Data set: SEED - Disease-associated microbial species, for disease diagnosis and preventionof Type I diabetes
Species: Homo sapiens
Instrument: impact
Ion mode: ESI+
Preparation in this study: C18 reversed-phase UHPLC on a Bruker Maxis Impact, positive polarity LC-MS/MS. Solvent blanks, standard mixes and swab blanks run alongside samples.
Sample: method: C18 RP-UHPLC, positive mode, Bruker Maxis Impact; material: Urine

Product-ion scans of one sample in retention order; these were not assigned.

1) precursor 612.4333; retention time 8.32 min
dominant [over 33%]:
612.433
minor [up to 8%]:
117.094,133.089,179.074,209.066,259.047,269.147,275.039,301.225,313.211,315.109,317.185,318.190,331.104,389.182,417.255,431.120,447.313,543.247,561.258,609.359,609.428,609.925,610.359,610.423,610.921

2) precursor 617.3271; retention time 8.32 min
dominant [over 33%]:
617.326
intermediate [8 to 33%]:
179.074,259.044,269.145,315.108,389.181,478.006,540.022,561.260,613.936,614.445,615.449
minor [up to 8%]:
167.074,177.035,195.072,270.152,275.038,316.111,317.184,331.103,333.119,337.114,351.154,390.188,393.983,413.989,415.988,431.125,455.999,476.009,487.187,515.257,543.244,558.036,562.266,613.438

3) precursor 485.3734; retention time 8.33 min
dominant [over 33%]:
485.367
intermediate [8 to 33%]:
483.380
minor [up to 8%]:
444.364,465.336,482.357

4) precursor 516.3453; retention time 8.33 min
dominant [over 33%]:
513.354,514.332,514.377,516.350
intermediate [8 to 33%]:
275.116,475.345,477.342

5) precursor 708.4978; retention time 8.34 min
dominant [over 33%]:
365.147,523.487,524.492,566.568,705.492,706.169,706.503,706.840
intermediate [8 to 33%]:
299.267,312.261,366.152,538.539,567.572,708.500
minor [up to 8%]:
81.074,99.085,115.080,117.095,123.120,166.097,177.120,337.109,340.329,380.258,399.222,496.355,525.495,568.579,621.429,665.462,689.234,693.671,705.680,705.955,706.348,706.958

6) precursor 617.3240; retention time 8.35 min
dominant [over 33%]:
617.324
intermediate [8 to 33%]:
179.075,259.043,269.145,275.038,315.108,331.102,389.183,540.021,561.261,613.938,614.447,615.454
minor [up to 8%]:
159.025,167.074,177.036,195.068,233.100,270.148,316.112,317.183,333.117,351.156,351.972,390.186,393.984,456.007,476.010,478.002,487.185,515.255,543.247,544.258,558.031,562.263,613.432

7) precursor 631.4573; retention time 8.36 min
dominant [over 33%]:
631.458
intermediate [8 to 33%]:
628.429,629.435,629.478
minor [up to 8%]:
117.095,133.091,175.140,177.121,305.164,313.211,319.238,331.218,333.175,335.234,378.238,447.302,505.317,563.405,621.432,628.119,628.638,628.873,628.930,629.591,629.940

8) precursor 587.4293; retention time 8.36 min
dominant [over 33%]:
587.431
intermediate [8 to 33%]:
585.451
minor [up to 8%]:
117.095,133.091,143.040,144.083,163.157,171.038,189.044,215.135,227.101,233.100,245.110,261.153,267.097,269.152,295.161,323.159,333.221,334.253,337.679,368.814,379.222,380.228,397.233,477.205,520.281,533.266,534.280,535.313,543.319,584.340,584.407,584.910

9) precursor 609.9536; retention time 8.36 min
dominant [over 33%]:
117.094,606.418,606.917,607.432,608.436
intermediate [8 to 33%]:
175.139,215.141,233.182,255.162,265.128,283.272,313.218,331.226,389.262,417.253,447.306,563.414,606.859,608.164

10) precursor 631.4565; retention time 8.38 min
dominant [over 33%]:
631.457
intermediate [8 to 33%]:
628.429,628.933,629.437,629.472
minor [up to 8%]:
87.049,99.084,117.095,133.092,144.083,175.137,177.119,186.132,305.169,313.213,331.229,335.228,371.253,389.267,447.316,505.324,505.369,506.360,564.392,627.976,629.030,629.191,629.285,629.636,629.935

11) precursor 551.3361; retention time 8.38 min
dominant [over 33%]:
551.336
intermediate [8 to 33%]:
477.261,549.319
minor [up to 8%]:
133.091,261.113,338.118,384.214,384.722,391.174,393.203,421.197,449.264,450.277,451.282,452.281,477.186,478.263,481.371,493.254,494.253,495.273,496.271,507.372,548.309,548.377,548.417,549.381

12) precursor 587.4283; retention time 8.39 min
dominant [over 33%]:
587.431
intermediate [8 to 33%]:
584.405,585.451
minor [up to 8%]:
209.068,251.068,261.152,331.189,397.240,411.377,535.308,558.031,584.902,585.410,585.896

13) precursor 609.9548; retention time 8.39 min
dominant [over 33%]:
606.418,606.917,607.419,608.427
intermediate [8 to 33%]:
89.064,97.066,117.097,133.090,144.082,157.111,175.139,186.130,209.063,283.277,317.176,389.256,417.251,447.304,505.352,563.383,607.341,607.927

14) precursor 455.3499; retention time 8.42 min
dominant [over 33%]:
455.348
minor [up to 8%]:
331.215,407.346,437.360,452.334,453.298,453.333,453.360

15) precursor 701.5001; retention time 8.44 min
dominant [over 33%]:
701.501
minor [up to 8%]:
117.095,133.092,175.139,177.119,184.081,186.130,233.186,310.292,311.297,337.121,380.261,409.279,438.305,447.301,467.323,467.822,496.337,525.368,603.431,684.884,698.432,698.488,698.989,699.158,699.372,699.483,699.667,699.875,699.988

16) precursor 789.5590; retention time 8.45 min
dominant [over 33%]:
789.556
minor [up to 8%]:
117.096,133.092,157.129,175.140,177.118,184.081,188.108,233.184,337.115,445.244,475.335,505.347,769.789,770.027,770.276,770.531,777.563,785.556,786.025,786.540,786.884,786.985,787.200,787.461,787.535,787.587,787.968,788.042

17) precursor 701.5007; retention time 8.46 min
dominant [over 33%]:
701.501
intermediate [8 to 33%]:
184.079
minor [up to 8%]:
89.063,117.096,133.091,166.097,175.138,177.118,185.083,310.294,313.211,389.259,409.280,438.304,447.302,496.837,597.368,621.431,684.863,698.407,698.472,698.713,698.953,699.231,699.373,699.410,699.491,699.808,699.880,699.986

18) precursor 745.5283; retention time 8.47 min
dominant [over 33%]:
745.529
minor [up to 8%]:
87.049,89.064,99.083,115.079,133.089,144.082,166.099,175.143,177.118,184.080,188.113,310.295,337.115,409.283,438.301,447.303,448.306,467.323,505.345,554.392,561.504,562.513,725.506,725.752,741.494,742.480,742.978,743.197,743.409,743.520,743.900,744.010

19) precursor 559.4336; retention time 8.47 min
dominant [over 33%]:
559.434
intermediate [8 to 33%]:
519.318
minor [up to 8%]:
515.325,520.323,539.475,556.422,556.482,557.320,557.413

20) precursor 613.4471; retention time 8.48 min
dominant [over 33%]:
613.447
intermediate [8 to 33%]:
611.424,611.924
minor [up to 8%]:
115.091,133.094,317.181,611.364,611.517,611.862

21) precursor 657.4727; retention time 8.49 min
dominant [over 33%]:
657.474
minor [up to 8%]:
117.096,133.091,177.119,188.114,310.290,311.298,653.965,654.414,654.454,655.358,655.440,655.636,655.847,655.949

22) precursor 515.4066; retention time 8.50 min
dominant [over 33%]:
515.407
minor [up to 8%]:
283.270,475.330,477.350,495.355,512.526,513.380

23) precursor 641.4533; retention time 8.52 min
dominant [over 33%]:
641.453
minor [up to 8%]:
117.096,133.090,166.093,177.120,305.168,325.208,326.215,331.222,337.116,380.259,409.282,505.342,621.433,638.038,638.244,638.434,638.490,638.826,638.947,639.442,639.953

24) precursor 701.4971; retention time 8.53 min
dominant [over 33%]:
184.080,699.985,701.500
intermediate [8 to 33%]:
117.095,698.475,699.474,699.873
minor [up to 8%]:
89.063,233.181,380.260,409.276,447.305,496.349,505.345,525.868,698.963,699.413,699.741

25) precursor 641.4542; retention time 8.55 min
dominant [over 33%]:
641.454
minor [up to 8%]:
117.094,157.127,175.142,186.132,233.182,255.166,305.170,325.209,337.112,389.265,396.261,467.320,505.348,561.374,621.447,628.056,638.230,638.358,638.441,639.439,639.513,639.930

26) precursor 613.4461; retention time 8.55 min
dominant [over 33%]:
613.445
intermediate [8 to 33%]:
611.422,611.924
minor [up to 8%]:
115.090,117.092,133.094,166.093,177.120,301.225,317.182,333.286,561.374,561.881,583.407,610.335,610.405,610.869,611.180,611.510,611.620,611.824

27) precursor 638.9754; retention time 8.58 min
dominant [over 33%]:
117.097,166.096,175.139,233.182,305.167,325.208,337.114,389.263,447.303,505.360,619.692,622.441,635.409,635.450,635.767,636.437,636.936,637.409
intermediate [8 to 33%]:
186.131

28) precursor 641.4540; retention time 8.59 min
dominant [over 33%]:
641.454
minor [up to 8%]:
117.096,175.140,233.186,305.168,325.207,337.114,389.262,447.307,505.352,638.434,639.447

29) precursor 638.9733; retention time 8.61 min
dominant [over 33%]:
117.095,133.090,157.128,325.208,389.263,447.305,563.398,621.435,635.432,636.103,636.432,637.373,637.461
intermediate [8 to 33%]:
175.135,186.127,305.167,371.255,409.274,505.338,622.445

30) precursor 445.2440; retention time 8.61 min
dominant [over 33%]:
443.348
intermediate [8 to 33%]:
179.073,259.044,315.108,389.185,443.304,445.245
minor [up to 8%]:
147.124,165.082,333.115,442.366
